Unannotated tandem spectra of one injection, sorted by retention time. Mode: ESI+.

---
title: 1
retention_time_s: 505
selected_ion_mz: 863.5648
productMz: [102.0523, 124.9991, 133.0845, 184.0719, 187.1412, 204.0846, 205.0868, 260.1143, 283.0146, 285.0245, 337.2790, 341.3069, 402.3540, 442.0795, 490.6556, 561.3711, 603.5345, 604.5492, 605.5502, 630.6497, 659.5945, 684.6324, 699.4818, 761.6342, 768.6947, 802.5925, 804.5197, 809.5684]
intensity: [1501, 1385, 1132, 4873, 1201, 1616, 1063, 1155, 1917, 1686, 2563, 1108, 1247, 1385, 1132, 1525, 10000, 5337, 2656, 1155, 1501, 1224, 1201, 1271, 1178, 1132, 1178, 1132]

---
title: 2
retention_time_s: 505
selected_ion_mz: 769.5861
productMz: [117.0961, 146.9802, 168.0631, 184.0719, 185.0752, 204.0853, 385.2772, 405.1541, 485.3289, 547.3160, 625.5073, 625.5381, 626.5264, 627.5286, 628.5370, 629.5359, 631.5660, 698.5936, 709.4868, 723.4852, 751.5895, 756.5453, 758.5743, 760.5531, 766.5484, 766.5934, 767.5447, 769.5934]
intensity: [615, 720, 864, 10000, 654, 1519, 798, 707, 681, 746, 694, 628, 916, 955, 1034, 877, 1532, 668, 694, 733, 668, 668, 1060, 641, 1139, 733, 981, 3076]

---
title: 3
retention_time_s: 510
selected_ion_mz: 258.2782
productMz: [94.0699, 104.0480, 118.0661, 119.0639, 128.0602, 147.0670, 158.0654, 174.0527, 175.0612, 181.0778, 183.1138, 186.0604, 189.0797, 203.1074, 208.1443]
intensity: [737, 723, 778, 546, 573, 1378, 587, 587, 10000, 573, 655, 655, 1228, 587, 832]

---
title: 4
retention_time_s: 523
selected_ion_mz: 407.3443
productMz: [109.1000, 123.1150, 181.0298, 184.0710, 185.0775, 233.2300, 240.1077, 242.2502, 250.1163, 250.1773, 252.0598, 264.2669, 265.2683, 266.2811, 281.2482, 291.2232, 293.1329, 293.2248, 334.1613, 337.1040, 337.1770, 341.1712, 349.3045, 361.2725, 376.2664, 387.2582, 405.2103, 405.2989]
intensity: [764, 864, 692, 10000, 1844, 822, 778, 1167, 720, 1095, 735, 2205, 1470, 720, 922, 822, 720, 951, 735, 937, 807, 908, 778, 720, 720, 1023, 692, 836]

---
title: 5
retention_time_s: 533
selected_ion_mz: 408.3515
productMz: [107.0870, 109.1000, 111.1149, 124.9971, 136.0800, 149.0285, 170.0585, 184.0728, 184.2048, 185.0728, 185.1017, 186.0708, 235.1646, 253.1591, 257.2080, 263.2366, 264.2649, 265.2704, 277.2219, 327.3030, 345.2182, 347.1711, 351.2985, 360.3228, 361.3058, 364.2630, 370.3741, 406.2964]
intensity: [587, 621, 656, 689, 667, 667, 587, 10000, 814, 1932, 599, 633, 667, 768, 599, 656, 3728, 1537, 554, 712, 621, 554, 678, 667, 667, 610, 814, 1571]

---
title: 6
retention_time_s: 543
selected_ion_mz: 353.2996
productMz: [95.0887, 99.0505, 109.0979, 119.0834, 123.1215, 125.0014, 131.9632, 136.0801, 141.1067, 149.1305, 152.0113, 184.0730, 185.0737, 186.0767, 191.1766, 237.1779, 239.2213, 243.1854, 256.2557, 264.2672, 265.2693, 271.2307, 273.2118, 289.1979, 304.3055, 307.1836, 312.1932, 339.3229]
intensity: [1288, 1207, 1006, 1288, 825, 945, 1066, 1328, 1227, 1428, 1107, 10000, 2073, 905, 1127, 986, 745, 704, 805, 2173, 1107, 885, 1107, 1570, 805, 724, 825, 1107]

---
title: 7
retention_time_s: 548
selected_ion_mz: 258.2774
productMz: [91.0562, 96.0915, 104.0504, 108.0457, 119.0791, 121.0634, 132.0797, 133.0524, 135.0940, 143.0687, 146.0600, 147.0699, 154.0598, 157.0871, 158.0603, 162.0540, 174.0523, 175.0616, 176.0674, 184.0754, 186.0535, 186.0848, 187.1194, 188.0689, 189.0766, 200.1062, 233.1054, 241.1036]
intensity: [646, 785, 734, 671, 747, 544, 734, 734, 696, 696, 734, 2190, 836, 772, 633, 1076, 937, 10000, 1772, 709, 582, 608, 557, 1772, 1025, 759, 798, 734]

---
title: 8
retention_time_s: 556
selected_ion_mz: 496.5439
productMz: [113.0954, 118.0919, 143.1162, 184.0673, 186.1905, 193.1274, 203.0506, 226.2546, 240.2673, 241.2702, 242.2779, 254.2852, 255.2908, 258.2751, 272.2977, 273.2905, 282.3103, 309.1866, 319.2681, 321.2390, 352.1895, 363.3321, 389.3458, 442.7943, 478.5413, 481.3385, 494.5645, 496.5443]
intensity: [818, 1227, 967, 930, 930, 1171, 1152, 892, 948, 930, 930, 1022, 855, 1041, 2119, 1970, 836, 985, 1003, 911, 892, 1022, 873, 1115, 1672, 1115, 4331, 10000]

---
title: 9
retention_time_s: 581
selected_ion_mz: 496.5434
productMz: [165.1200, 213.1119, 240.2669, 241.2699, 244.2597, 254.2803, 255.2824, 268.2970, 269.3073, 270.3164, 282.3174, 283.3117, 287.3108, 291.2158, 383.2191, 417.3845, 450.4923, 454.3720, 477.5032, 478.5327, 479.5300, 482.2106, 493.3696, 494.2899, 494.4711, 494.5625, 494.6676, 496.5455]
intensity: [485, 578, 588, 522, 550, 942, 485, 1362, 588, 494, 923, 867, 504, 597, 644, 616, 494, 504, 513, 1166, 1176, 644, 746, 494, 644, 8247, 494, 10000]

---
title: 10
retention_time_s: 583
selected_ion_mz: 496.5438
productMz: [151.0738, 172.0706, 187.1490, 231.2512, 233.1202, 234.1746, 240.2663, 240.3044, 241.2668, 244.2620, 249.1170, 254.0578, 254.2825, 268.2960, 270.2719, 270.3078, 272.2920, 282.3150, 286.3122, 296.3403, 338.3672, 409.2611, 441.4102, 478.5309, 479.5412, 480.5379, 494.5608, 496.5447]
intensity: [379, 412, 386, 399, 373, 392, 1079, 399, 432, 425, 582, 379, 1256, 621, 648, 399, 576, 1144, 373, 373, 576, 399, 386, 1348, 523, 379, 5337, 10000]

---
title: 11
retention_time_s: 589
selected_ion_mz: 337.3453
productMz: [95.0847, 99.0445, 109.0999, 111.0583, 121.0699, 126.0636, 130.1221, 135.1147, 139.0550, 139.0995, 149.0673, 150.1274, 151.0788, 169.1212, 184.0753, 189.1588, 194.1204, 199.0340, 213.1178, 228.2233, 234.1565, 237.1104, 270.3080, 270.9326, 282.2522, 291.1109, 296.1480, 298.1536]
intensity: [10000, 6313, 7578, 6211, 6001, 6841, 4946, 5791, 5581, 6528, 5581, 6211, 5156, 5474, 9053, 5264, 6631, 5156, 5684, 7158, 5581, 5894, 5264, 6421, 5581, 5156, 5054, 5156]

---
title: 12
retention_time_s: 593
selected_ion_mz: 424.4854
productMz: [95.0867, 107.0479, 109.1020, 111.0918, 121.0633, 123.0443, 135.1193, 139.1136, 150.0957, 156.1367, 165.1635, 182.8959, 183.1137, 184.0765, 184.2075, 186.2230, 195.1882, 214.2508, 254.3053, 265.1656, 270.3179, 292.2075, 314.1313, 345.3141, 368.3834, 380.1396, 382.2355, 424.4863]
intensity: [1102, 1248, 1102, 1372, 1122, 1164, 894, 1081, 915, 1039, 853, 1434, 956, 1102, 1310, 1351, 1559, 873, 1414, 853, 853, 1393, 1019, 998, 1102, 936, 873, 10000]

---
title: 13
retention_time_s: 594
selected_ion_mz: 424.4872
productMz: [98.0951, 123.0443, 124.9989, 152.1141, 167.1339, 172.1698, 184.0644, 195.1770, 200.2389, 223.1227, 228.2683, 231.1728, 255.1682, 263.1622, 264.2692, 265.2755, 270.3210, 279.1513, 287.1559, 293.3026, 293.3537, 304.3017, 342.1995, 377.2999, 406.4150, 419.6988, 422.4748, 424.4865]
intensity: [1030, 983, 780, 593, 858, 796, 764, 1030, 656, 764, 905, 905, 593, 702, 796, 920, 609, 656, 749, 827, 749, 873, 764, 905, 827, 889, 858, 10000]

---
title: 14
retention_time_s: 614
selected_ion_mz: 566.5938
productMz: [205.0842, 258.2966, 264.2378, 268.2993, 282.3138, 283.3157, 298.3086, 311.2879, 383.8663, 385.1488, 395.3748, 478.5171, 479.5337, 499.4046, 510.5591, 511.5882, 520.3120, 520.5824, 521.5849, 522.5887, 524.5731, 525.5807, 537.8379, 547.7770, 564.5074, 564.6014, 564.6372, 566.5916]
intensity: [1418, 1121, 1051, 1733, 10000, 3643, 1226, 1016, 1016, 1016, 1033, 1243, 1331, 1016, 1313, 1138, 1173, 9614, 3994, 1611, 1278, 1278, 1016, 1488, 1891, 2976, 1191, 1752]

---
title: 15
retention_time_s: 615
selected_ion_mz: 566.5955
productMz: [140.0697, 240.2692, 254.2828, 264.2678, 268.2898, 269.1461, 280.2985, 282.3140, 283.2770, 283.3136, 284.2945, 431.3907, 445.1865, 476.3234, 506.5657, 511.5612, 518.5629, 520.5818, 521.5839, 522.5907, 531.4577, 548.4981, 548.5752, 548.5894, 563.6089, 564.5151, 564.6092, 566.6018]
intensity: [1426, 1663, 1449, 1781, 3682, 1401, 1449, 10000, 1615, 3516, 2898, 1687, 1615, 1592, 1853, 1733, 1615, 9927, 4702, 1924, 1615, 1449, 1876, 3064, 2090, 6294, 3396, 2517]

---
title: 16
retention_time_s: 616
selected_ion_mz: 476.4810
productMz: [90.9783, 110.1031, 124.0874, 125.0191, 129.0813, 132.1003, 198.2134, 201.0869, 213.0108, 213.1559, 220.0780, 229.1646, 238.2569, 310.1419, 337.2865, 341.1748, 383.2277, 389.1696, 405.2583, 419.2272, 430.3791, 431.4030, 444.2349, 473.3864, 474.3621, 474.4070, 474.5072, 476.4816]
intensity: [1213, 1121, 1831, 1305, 1259, 1282, 1099, 1075, 961, 1442, 2059, 1053, 2585, 1190, 824, 938, 847, 892, 1121, 1075, 824, 938, 1213, 984, 1236, 1030, 824, 10000]

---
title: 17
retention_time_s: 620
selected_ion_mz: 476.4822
productMz: [105.0723, 124.0852, 124.1206, 133.0708, 153.0474, 169.0827, 186.0849, 189.1290, 226.2458, 230.1557, 265.1659, 274.0932, 309.2743, 337.2719, 347.3344, 350.2600, 365.1934, 375.1335, 399.2738, 416.2733, 429.2963, 431.3033, 432.3757, 457.4248, 468.1243, 473.4513, 474.4113, 476.4837]
intensity: [838, 809, 823, 735, 1088, 691, 1030, 794, 765, 912, 868, 794, 721, 691, 1074, 868, 838, 706, 853, 735, 823, 765, 1177, 794, 883, 676, 1014, 10000]

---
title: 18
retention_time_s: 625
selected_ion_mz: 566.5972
productMz: [149.0229, 181.9565, 186.2179, 235.2412, 254.2823, 264.2685, 268.2995, 269.1234, 281.3030, 282.3151, 283.3165, 286.3112, 300.2850, 310.3132, 311.3230, 355.3307, 464.5252, 493.5093, 508.5517, 518.5632, 520.5848, 521.5864, 522.5182, 522.6000, 548.5765, 550.6011, 564.5145, 564.6047]
intensity: [1486, 670, 718, 682, 1547, 1571, 1340, 695, 779, 10000, 1718, 1925, 1157, 1108, 670, 755, 767, 706, 974, 743, 5664, 1486, 889, 974, 1876, 816, 2363, 3933]

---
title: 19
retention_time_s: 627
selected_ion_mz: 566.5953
productMz: [124.0849, 136.0868, 149.0259, 240.2674, 254.2823, 259.2841, 265.2689, 282.3126, 283.3204, 286.3061, 300.2818, 307.1483, 307.2284, 327.3386, 464.5185, 482.5337, 509.5458, 510.5569, 511.5521, 520.5815, 521.5861, 522.5833, 548.5720, 549.5814, 550.6360, 563.5215, 564.5010, 564.6082]
intensity: [1093, 1044, 1420, 1060, 1321, 1044, 1533, 9561, 2415, 1484, 1484, 1060, 1338, 1028, 1403, 1158, 1713, 2317, 1550, 10000, 4617, 1321, 1909, 1794, 1044, 1207, 1566, 3164]

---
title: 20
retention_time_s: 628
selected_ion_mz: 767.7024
productMz: [184.0719, 185.0786, 260.1628, 261.1668, 341.3014, 508.5445, 509.5465, 627.5355, 629.5448]
intensity: [1489, 408, 10000, 2473, 614, 1665, 811, 945, 412]

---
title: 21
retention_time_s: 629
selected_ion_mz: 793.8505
productMz: [77.8848, 164.0098, 184.0733, 185.0777, 205.1014, 207.0333, 258.1467, 260.1704, 276.1544, 286.1785, 288.1918, 415.3253, 508.5453, 508.6194, 509.5447, 510.5564, 511.5588, 524.5972, 590.5770, 605.5425, 606.5532, 649.5080, 675.6312, 732.5403, 735.5995, 790.5289, 790.6319, 791.5388]
intensity: [509, 742, 2218, 642, 484, 484, 517, 734, 559, 1176, 1852, 492, 10000, 500, 2703, 1134, 1101, 551, 517, 742, 634, 717, 559, 526, 475, 967, 576, 659]

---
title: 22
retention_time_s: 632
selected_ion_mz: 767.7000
productMz: [164.0067, 184.0720, 258.1488, 260.1628, 261.1666, 262.1677, 341.3025, 508.5424, 509.5494, 627.5365, 628.5396]
intensity: [470, 1293, 428, 10000, 2883, 444, 596, 1490, 739, 972, 651]

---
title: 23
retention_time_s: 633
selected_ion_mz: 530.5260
productMz: [124.0915, 135.0660, 136.0195, 148.1221, 149.1351, 158.9560, 163.0396, 176.0860, 176.1203, 229.1159, 247.2004, 251.1165, 260.1523, 286.3008, 291.1818, 291.2343, 304.1489, 363.8224, 371.2003, 375.3214, 389.1609, 449.2802, 485.4434, 486.4234, 487.4675, 490.5182, 527.4414, 530.5284]
intensity: [630, 449, 441, 402, 449, 402, 425, 654, 488, 488, 402, 512, 417, 480, 433, 536, 410, 559, 480, 410, 575, 457, 677, 575, 472, 536, 598, 10000]

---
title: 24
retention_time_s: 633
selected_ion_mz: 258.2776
productMz: [133.0478, 147.0664, 162.0554, 175.0619, 176.0659, 186.0535, 188.0699, 189.0775]
intensity: [403, 1552, 645, 10000, 2383, 1124, 1772, 657]

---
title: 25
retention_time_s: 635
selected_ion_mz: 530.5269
productMz: [124.0871, 142.9757, 169.0824, 179.0689, 193.0775, 204.0771, 215.1219, 216.9159, 242.2900, 259.2778, 275.2392, 279.1878, 286.3055, 287.1828, 329.2368, 343.2262, 365.1547, 396.4023, 398.3560, 444.3388, 453.3303, 512.5047, 515.4792, 525.6433, 527.4489, 528.4546, 528.5443, 530.5267]
intensity: [503, 587, 466, 559, 493, 484, 512, 577, 475, 466, 549, 493, 884, 661, 615, 522, 475, 484, 493, 522, 475, 512, 484, 531, 680, 475, 1173, 10000]

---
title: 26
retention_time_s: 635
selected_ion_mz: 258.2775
productMz: [146.0608, 147.0670, 175.0614, 176.0661, 184.0994, 188.0688, 189.0775, 202.0849]
intensity: [629, 1115, 10000, 620, 424, 1400, 821, 540]

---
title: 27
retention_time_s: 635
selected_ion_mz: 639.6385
productMz: [97.1034, 124.0871, 130.1573, 132.1010, 133.0728, 136.0868, 156.0969, 165.1251, 165.1609, 251.1922, 254.1562, 258.2832, 282.2787, 287.3125, 297.2548, 352.3608, 453.3727, 480.5533, 508.5475, 509.5446, 510.5507, 511.5520, 520.6010, 568.5949, 576.4098, 583.6439, 593.6177, 636.0468]
intensity: [1161, 1625, 1045, 1094, 862, 1011, 912, 1028, 945, 846, 978, 1045, 1078, 879, 895, 1210, 1144, 879, 10000, 2603, 2720, 1144, 879, 1111, 995, 1028, 995, 945]

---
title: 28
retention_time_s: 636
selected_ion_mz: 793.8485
productMz: [164.0089, 165.8258, 184.0726, 272.2890, 286.1794, 288.1946, 289.1974, 339.2859, 438.5023, 487.4986, 508.5439, 509.5473, 510.5495, 605.5474, 733.5087, 790.5500, 791.8207]
intensity: [1077, 415, 1105, 427, 1644, 1335, 729, 634, 438, 427, 10000, 4382, 1543, 589, 404, 494, 410]

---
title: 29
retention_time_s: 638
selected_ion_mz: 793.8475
productMz: [120.9658, 184.0739, 255.1718, 261.1671, 286.1779, 286.3061, 288.1945, 289.1975, 508.5438, 509.5478, 510.5511, 733.5092]
intensity: [468, 1632, 446, 419, 1180, 577, 1599, 1083, 10000, 2910, 1072, 452]

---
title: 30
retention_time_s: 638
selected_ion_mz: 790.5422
productMz: [104.1089, 105.1133, 124.0830, 164.0083, 184.0725, 185.0781, 185.1100, 229.0412, 250.0692, 281.2149, 286.1770, 289.2691, 438.5051, 508.5455, 509.5489, 511.5723, 521.0013, 603.5390, 604.5618, 606.5507, 649.5140, 723.5338, 747.4971, 788.6050, 790.5316]
intensity: [427, 455, 406, 1226, 10000, 764, 469, 434, 469, 427, 791, 420, 420, 7158, 1372, 553, 420, 616, 413, 707, 525, 434, 532, 791, 750]

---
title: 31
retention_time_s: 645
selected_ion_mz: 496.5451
productMz: [105.0747, 107.9694, 195.1385, 209.1897, 226.9521, 238.2570, 240.2650, 240.2908, 242.2866, 254.2826, 255.2862, 258.2759, 268.3017, 269.3100, 270.2823, 272.2999, 273.2994, 282.3146, 303.2248, 329.1113, 352.3989, 455.3780, 462.4685, 465.5159, 478.5343, 479.5799, 494.5659, 496.5444]
intensity: [388, 318, 463, 372, 372, 469, 312, 550, 501, 1853, 496, 1024, 717, 566, 377, 442, 404, 383, 323, 334, 377, 323, 318, 420, 1364, 356, 1536, 10000]

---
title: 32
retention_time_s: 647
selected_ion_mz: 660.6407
productMz: [109.1000, 110.0718, 121.0657, 127.0925, 151.0976, 152.0785, 153.1163, 156.1378, 205.1069, 214.2543, 228.1185, 252.2619, 255.1210, 257.2815, 284.2935, 292.3040, 297.2451, 305.2705, 307.2813, 371.1783, 396.3674, 406.1993, 491.2814, 492.5511, 510.5472, 530.4175, 613.4716, 660.6451]
intensity: [1528, 1689, 1555, 1394, 1636, 1903, 1528, 1636, 1501, 1555, 1689, 1528, 1340, 1367, 1770, 1582, 1421, 1394, 1313, 1930, 1796, 1367, 1957, 1555, 1582, 2734, 1582, 10000]

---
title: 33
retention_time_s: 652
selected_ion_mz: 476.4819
productMz: [123.1171, 124.0899, 138.1026, 140.0790, 165.0921, 166.0948, 168.1198, 177.0055, 178.1313, 202.0915, 205.1551, 239.1259, 243.0428, 247.0665, 273.1657, 348.3018, 359.2871, 381.2996, 389.3419, 399.1106, 403.8226, 431.3221, 434.3434, 438.3881, 473.4206, 474.3477, 474.4376, 476.4827]
intensity: [794, 780, 1035, 1021, 709, 709, 880, 794, 880, 794, 695, 837, 752, 979, 667, 851, 737, 823, 894, 723, 752, 681, 737, 723, 809, 752, 1376, 10000]

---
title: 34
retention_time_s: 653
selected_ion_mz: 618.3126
productMz: [247.2352, 264.2664, 315.0539, 317.0532, 333.0679, 334.0648, 335.0663, 347.1082, 509.5887, 521.2249, 522.2280, 523.2231, 524.2263, 577.2899, 579.2834]
intensity: [469, 4023, 2817, 813, 3611, 818, 1769, 446, 458, 10000, 3428, 3550, 1260, 1390, 670]

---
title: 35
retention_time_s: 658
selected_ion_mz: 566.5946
productMz: [122.1003, 124.0905, 242.2750, 254.2839, 264.2676, 268.2966, 270.3170, 282.2787, 282.3143, 283.3185, 284.2959, 285.2941, 285.3302, 286.3071, 300.2917, 506.5825, 510.5616, 511.5629, 520.5081, 520.5795, 521.5829, 521.6792, 522.5887, 548.5783, 563.5418, 564.3333, 564.5394, 564.6075]
intensity: [908, 812, 1410, 1912, 1039, 1099, 1362, 1123, 10000, 2019, 2759, 1757, 968, 1207, 1864, 1039, 1398, 992, 836, 7300, 2939, 860, 1027, 2043, 1577, 801, 968, 2473]

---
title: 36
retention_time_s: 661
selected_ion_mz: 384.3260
productMz: [112.1168, 114.0892, 115.0766, 119.0831, 125.0770, 128.0423, 129.0679, 132.1027, 145.0252, 146.0925, 148.1116, 161.1293, 165.1255, 177.1645, 179.1731, 214.2458, 224.1310, 229.1437, 241.0946, 267.1541, 277.1760, 324.3237, 324.3647, 345.2409, 366.2734, 382.4012, 382.4451, 384.3245]
intensity: [969, 1190, 1388, 1212, 947, 1388, 1101, 1520, 815, 881, 925, 1190, 1035, 1013, 1344, 1322, 1101, 771, 815, 1608, 1079, 1630, 859, 947, 881, 947, 1520, 10000]

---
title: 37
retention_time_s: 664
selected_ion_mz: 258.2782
productMz: [130.0652, 133.0520, 146.0589, 147.0675, 175.0620, 176.0684, 186.0562, 188.0692, 189.0775]
intensity: [524, 411, 565, 1310, 10000, 650, 581, 1642, 675]

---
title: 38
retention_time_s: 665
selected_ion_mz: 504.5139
productMz: [109.1036, 122.1047, 126.0972, 144.1001, 160.1491, 167.1059, 177.0083, 179.0666, 184.9801, 219.1354, 237.0954, 240.2741, 256.3036, 258.2805, 271.2833, 273.1035, 280.2523, 281.2649, 284.2955, 286.2947, 307.1803, 336.1885, 363.3722, 501.3388, 501.4255, 501.5163, 502.5229, 504.5143]
intensity: [687, 444, 486, 586, 603, 469, 452, 536, 486, 561, 477, 511, 435, 452, 435, 561, 469, 452, 486, 519, 519, 486, 435, 469, 469, 770, 494, 10000]

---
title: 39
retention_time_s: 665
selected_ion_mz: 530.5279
productMz: [124.0896, 143.1068, 147.0743, 149.1306, 150.9911, 151.1572, 193.1221, 212.1673, 212.1963, 219.9837, 241.2179, 275.1210, 303.1831, 305.1773, 367.2744, 416.3504, 437.7601, 475.2610, 484.4974, 485.4528, 487.3843, 514.5193, 516.5052, 526.5883, 527.4188, 528.4420, 528.5490, 530.5276]
intensity: [4885, 3562, 3218, 3391, 4712, 3621, 3447, 4138, 3162, 3562, 3562, 3162, 3735, 2932, 2932, 3333, 3447, 3333, 2932, 3276, 2815, 2988, 2988, 3621, 2932, 2874, 7529, 10000]

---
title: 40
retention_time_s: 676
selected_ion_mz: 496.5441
productMz: [97.1035, 135.0823, 149.0503, 167.0646, 181.0857, 226.2520, 238.2627, 240.2659, 244.2632, 254.2819, 255.2827, 258.2766, 268.2975, 269.3037, 272.2920, 282.3137, 296.2926, 353.4103, 368.3871, 408.4696, 450.0098, 464.5071, 465.5237, 478.4953, 478.5340, 479.5405, 494.5620, 496.5436]
intensity: [228, 217, 217, 255, 193, 186, 190, 469, 386, 1151, 696, 541, 1186, 517, 627, 638, 186, 186, 197, 248, 265, 341, 207, 207, 1182, 424, 1300, 10000]

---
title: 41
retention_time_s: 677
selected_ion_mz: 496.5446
productMz: [137.1302, 150.1056, 195.0967, 226.2564, 238.2472, 240.2652, 241.2626, 245.2731, 251.0949, 254.2822, 256.2658, 258.2759, 268.2972, 269.2977, 272.2564, 272.2949, 282.3141, 286.3033, 301.2154, 365.2464, 436.4865, 448.4976, 478.5359, 479.5432, 493.5471, 493.8577, 494.5645, 496.5446]
intensity: [258, 285, 250, 605, 250, 929, 320, 254, 294, 1403, 302, 600, 1428, 486, 263, 640, 933, 443, 320, 285, 285, 280, 784, 425, 254, 272, 1582, 10000]

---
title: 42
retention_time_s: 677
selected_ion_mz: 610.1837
productMz: [148.0705, 149.0451, 167.0556, 201.2108, 221.0847, 222.0852, 239.0918, 240.0954, 241.0877, 266.9973, 281.0491, 282.0482, 282.3119, 285.0068, 286.0105, 299.0593, 300.0600, 344.9773, 355.0699, 356.0686, 357.0670, 371.1014, 373.0783, 415.0349, 416.0381, 418.9925, 489.0607, 490.0437]
intensity: [906, 2883, 659, 558, 2947, 570, 2123, 817, 532, 976, 2198, 1128, 729, 2319, 1027, 3896, 691, 672, 10000, 2673, 2764, 1299, 1115, 2174, 1704, 1046, 963, 652]

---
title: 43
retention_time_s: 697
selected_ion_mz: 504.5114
productMz: [120.9647, 124.0858, 126.0857, 136.0913, 151.1054, 162.0536, 167.9854, 209.1085, 222.0695, 227.0622, 238.2532, 256.2614, 266.2766, 291.2970, 323.0187, 333.1944, 339.1024, 367.0866, 371.1618, 371.2155, 431.2325, 457.4456, 501.2661, 501.4656, 502.3883, 502.4284, 502.4756, 504.5124]
intensity: [781, 767, 710, 753, 639, 795, 696, 724, 980, 895, 696, 881, 881, 753, 781, 753, 710, 753, 923, 668, 654, 824, 795, 781, 710, 753, 838, 10000]

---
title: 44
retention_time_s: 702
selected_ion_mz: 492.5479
productMz: [97.0778, 111.0539, 124.0870, 124.1246, 145.1013, 154.1235, 181.0426, 219.0964, 226.2601, 242.2869, 251.1163, 251.1604, 254.2835, 256.2932, 280.2647, 282.3252, 284.2980, 285.1144, 300.3230, 305.8116, 312.0870, 323.2045, 325.1265, 355.1871, 381.1978, 478.5277, 490.4905, 492.5488]
intensity: [1326, 999, 1981, 873, 1014, 842, 1498, 1030, 873, 999, 920, 1357, 1935, 983, 1061, 905, 920, 858, 889, 858, 967, 1014, 889, 858, 889, 1560, 2559, 10000]

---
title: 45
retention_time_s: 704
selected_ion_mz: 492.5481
productMz: [124.0861, 147.1219, 166.1327, 231.1269, 234.2320, 242.2709, 254.2880, 268.2975, 270.3139, 282.3095, 323.1827, 336.3402, 350.3777, 355.3291, 360.3267, 385.0652, 421.2223, 425.2547, 425.4228, 444.3882, 447.2970, 475.5279, 478.5315, 489.3426, 489.3821, 490.4250, 490.4953, 492.5482]
intensity: [1555, 1050, 1471, 1093, 1492, 1008, 1848, 1240, 2627, 3845, 1597, 1218, 1071, 1282, 1093, 1218, 1177, 1344, 1449, 1113, 1555, 1177, 1071, 1240, 2080, 1177, 4937, 10000]

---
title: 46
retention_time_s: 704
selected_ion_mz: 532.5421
productMz: [135.0104, 136.0935, 165.1069, 207.1066, 212.0043, 212.2389, 230.1488, 276.1562, 280.2555, 285.3122, 294.2969, 300.2675, 315.1601, 360.2588, 363.2760, 413.2959, 417.2578, 418.4322, 486.4884, 487.4008, 518.5609, 528.5479, 529.5540, 530.3799, 530.4568, 530.4873, 530.5514, 532.5417]
intensity: [1383, 999, 876, 1138, 981, 1016, 1104, 840, 928, 858, 945, 911, 840, 876, 1208, 893, 963, 858, 1104, 999, 893, 999, 2715, 1016, 963, 1506, 2382, 10000]

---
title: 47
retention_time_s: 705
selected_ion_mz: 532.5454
productMz: [105.0704, 124.0873, 139.1442, 149.0262, 160.0534, 167.0904, 193.0032, 219.1440, 237.1228, 254.1692, 263.2431, 270.3082, 275.2000, 280.2654, 286.3113, 293.2076, 328.9848, 338.3275, 381.2530, 390.3939, 397.2859, 409.1773, 483.4344, 489.2739, 528.8666, 529.5458, 530.5588, 532.5426]
intensity: [784, 801, 833, 1259, 931, 850, 801, 1226, 1046, 964, 833, 833, 883, 817, 1030, 801, 801, 801, 801, 801, 948, 980, 1013, 817, 850, 1209, 1242, 10000]

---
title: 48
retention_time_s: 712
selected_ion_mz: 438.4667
productMz: [124.0828, 132.0933, 135.0062, 146.1042, 156.9999, 157.0821, 166.1025, 175.0354, 177.0055, 214.2141, 224.2390, 228.2234, 228.2445, 242.2416, 250.1255, 252.2617, 258.2100, 270.2461, 270.2788, 284.2921, 287.3179, 301.1131, 301.1682, 304.1771, 315.2211, 386.2375, 436.4525, 438.4668]
intensity: [398, 398, 468, 426, 446, 363, 426, 440, 384, 1172, 419, 433, 370, 558, 440, 356, 363, 370, 356, 663, 384, 384, 391, 398, 419, 370, 621, 10000]

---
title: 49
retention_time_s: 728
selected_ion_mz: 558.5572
productMz: [110.0694, 151.1103, 161.1337, 164.0283, 189.1093, 207.1040, 227.2000, 227.2899, 255.2314, 256.1246, 277.1749, 285.1245, 286.3073, 293.1694, 301.3068, 306.3124, 339.0804, 370.9818, 411.1693, 428.2160, 513.4880, 525.5288, 543.3733, 543.5726, 555.5585, 556.3912, 556.5382, 558.5554]
intensity: [1145, 805, 787, 1038, 1055, 930, 841, 948, 841, 966, 805, 984, 1038, 859, 1163, 876, 894, 876, 1074, 912, 912, 894, 823, 859, 1360, 823, 1484, 10000]

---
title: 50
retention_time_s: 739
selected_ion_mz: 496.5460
productMz: [111.0629, 139.0743, 144.0719, 210.2208, 227.2532, 229.2314, 238.2546, 253.1095, 254.2838, 255.2820, 256.2800, 258.2792, 268.2993, 272.2942, 282.3141, 287.3190, 312.9077, 364.3326, 367.2068, 414.0548, 450.4958, 464.5130, 465.2544, 478.5036, 478.5195, 493.5528, 494.5640, 496.5467]
intensity: [699, 601, 677, 1005, 666, 688, 622, 677, 4739, 862, 688, 786, 2041, 862, 1135, 873, 775, 611, 688, 644, 601, 1583, 677, 873, 917, 1747, 2849, 10000]

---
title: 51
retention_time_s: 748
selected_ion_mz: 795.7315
productMz: [97.0997, 124.0918, 132.1003, 133.0914, 146.9834, 184.0756, 202.0804, 258.1528, 258.1911, 260.1630, 260.2523, 261.1671, 262.1769, 262.7661, 263.1884, 263.3013, 271.1687, 338.2766, 343.2231, 467.1743, 492.8159, 510.5993, 536.5732, 537.5872, 538.5770, 664.4644, 739.5181, 741.4439]
intensity: [647, 737, 867, 647, 906, 750, 660, 867, 699, 10000, 828, 4788, 621, 737, 957, 660, 867, 854, 621, 634, 764, 634, 3416, 815, 892, 634, 660, 699]

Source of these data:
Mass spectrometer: maXis
Run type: blank
Dataset: WinCF pH Experiment Dec 2015
